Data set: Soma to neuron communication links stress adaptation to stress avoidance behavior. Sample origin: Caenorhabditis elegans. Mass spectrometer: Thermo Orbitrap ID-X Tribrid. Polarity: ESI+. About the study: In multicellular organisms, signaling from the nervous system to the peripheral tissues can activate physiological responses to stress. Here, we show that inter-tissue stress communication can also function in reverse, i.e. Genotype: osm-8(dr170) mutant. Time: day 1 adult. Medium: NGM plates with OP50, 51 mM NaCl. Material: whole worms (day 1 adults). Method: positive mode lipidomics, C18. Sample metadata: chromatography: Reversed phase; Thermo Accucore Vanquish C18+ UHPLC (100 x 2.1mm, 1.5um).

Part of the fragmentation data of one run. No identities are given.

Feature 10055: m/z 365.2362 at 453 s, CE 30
[
53.8922=70
59.0604=100
95.0652=57
138.0531=62
279.0208=72
]

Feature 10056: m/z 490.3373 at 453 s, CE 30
[
52.9654=44
59.0602=78
88.1122=100
136.8592=44
220.0082=41
273.1241=46
294.7378=43
]

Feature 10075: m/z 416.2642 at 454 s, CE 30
[
69.9341=31
88.1120=100
145.1316=28
273.7447=32
388.7776=30
399.7384=31
]

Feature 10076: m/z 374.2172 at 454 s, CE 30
[
58.0581=40
59.0604=35
86.9992=36
88.1119=100
304.2798=34
]

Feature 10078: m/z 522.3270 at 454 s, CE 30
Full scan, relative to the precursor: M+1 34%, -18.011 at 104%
[
59.0604=100
135.8521=85
171.0604=93
314.6944=96
437.3992=88
]

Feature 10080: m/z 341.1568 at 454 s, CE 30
[
51.8941=80
66.0399=91
185.9869=82
313.3574=100
]

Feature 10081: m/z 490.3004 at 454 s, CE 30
[
59.0603=33
88.1121=100
111.1500=30
272.9749=29
429.6709=35
]

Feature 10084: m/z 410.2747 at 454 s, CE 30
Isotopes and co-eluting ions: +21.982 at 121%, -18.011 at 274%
[
55.5092=94
61.7010=92
63.9741=100
88.1818=91
]

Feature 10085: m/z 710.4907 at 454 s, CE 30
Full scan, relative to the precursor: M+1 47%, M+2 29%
[
97.9451=12
123.1652=13
497.2513=15
535.2992=17
553.3052=14
564.5278=13
591.3622=40
609.3654=23
647.4198=100
648.4287=15
]

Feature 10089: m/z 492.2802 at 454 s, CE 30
[
59.0604=80
88.1121=85
101.0607=60
102.1271=100
311.2264=54
]

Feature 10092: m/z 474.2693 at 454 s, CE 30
[
59.0603=64
61.0049=36
88.1120=100
129.8491=26
193.0941=33
213.8368=38
]

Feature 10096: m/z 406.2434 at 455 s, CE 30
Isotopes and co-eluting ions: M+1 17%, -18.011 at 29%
[
51.9106=61
88.1122=100
107.0854=57
169.0865=83
]

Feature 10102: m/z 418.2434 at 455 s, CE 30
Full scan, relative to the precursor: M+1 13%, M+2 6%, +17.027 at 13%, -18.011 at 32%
[
52.1595=40
88.1120=100
95.6611=44
126.2829=45
151.2285=52
304.0065=40
333.4702=46
]

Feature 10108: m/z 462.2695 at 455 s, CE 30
[
61.8998=39
80.8956=35
88.1119=100
102.1278=58
132.8637=36
330.0971=35
330.1685=32
377.8998=35
403.1452=38
]

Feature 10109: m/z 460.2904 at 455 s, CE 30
[
59.0604=43
87.9104=33
88.1117=45
119.0857=56
159.0656=100
]

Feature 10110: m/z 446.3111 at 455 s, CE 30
[
64.9261=23
88.1121=100
125.8700=25
136.0642=26
169.0847=26
231.8140=27
425.5186=24
]

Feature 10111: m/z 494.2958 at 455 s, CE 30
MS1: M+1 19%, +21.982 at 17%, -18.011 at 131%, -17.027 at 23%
[
76.9302=79
88.1122=100
97.0646=87
101.1158=79
357.8956=89
]

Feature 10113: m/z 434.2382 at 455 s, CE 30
[
59.0606=58
77.9677=44
88.1117=100
105.9023=50
224.1828=40
409.1874=42
]

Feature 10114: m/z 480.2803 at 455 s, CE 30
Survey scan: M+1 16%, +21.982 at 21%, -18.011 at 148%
[
54.7405=83
60.9306=88
63.2208=75
66.6104=73
96.8947=100
178.5303=86
179.5729=91
]

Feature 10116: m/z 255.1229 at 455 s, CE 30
[
56.4026=87
56.9260=100
220.8567=96
]

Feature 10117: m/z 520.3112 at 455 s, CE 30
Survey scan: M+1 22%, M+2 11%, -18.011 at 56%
[
88.1118=100
122.8910=46
242.2100=46
311.6649=55
]

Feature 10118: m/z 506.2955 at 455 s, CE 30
[
88.1119=100
94.9414=31
97.0649=35
120.9771=30
]

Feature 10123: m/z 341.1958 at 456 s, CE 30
[
53.8556=87
56.9213=80
97.0636=94
106.8319=100
]

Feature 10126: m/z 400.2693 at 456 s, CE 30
[
54.6899=40
77.8686=45
88.1117=100
102.1274=66
103.7624=40
312.2976=40
]

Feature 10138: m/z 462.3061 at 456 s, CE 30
[
59.0603=54
79.0349=39
88.1120=100
99.0437=58
102.1277=45
165.2001=40
186.1613=43
]

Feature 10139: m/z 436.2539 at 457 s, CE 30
[
71.0856=16
73.8910=11
149.0232=100
167.0348=25
]

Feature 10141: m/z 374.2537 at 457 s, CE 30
[
53.3060=37
59.8302=36
69.4892=41
74.0963=56
88.1121=100
155.1968=37
157.5112=40
]

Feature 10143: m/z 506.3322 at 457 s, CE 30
[
79.4512=46
80.8106=42
88.1120=100
228.3009=42
]

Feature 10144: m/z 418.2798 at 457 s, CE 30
[
88.1122=100
99.0439=52
107.1398=40
267.9150=44
296.1313=38
348.4031=47
]

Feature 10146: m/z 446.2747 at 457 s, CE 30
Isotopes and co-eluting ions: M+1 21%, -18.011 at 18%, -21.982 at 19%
[
88.1116=100
97.0183=19
130.0853=19
136.1071=20
165.9554=20
284.1927=20
359.7187=19
435.6645=22
]
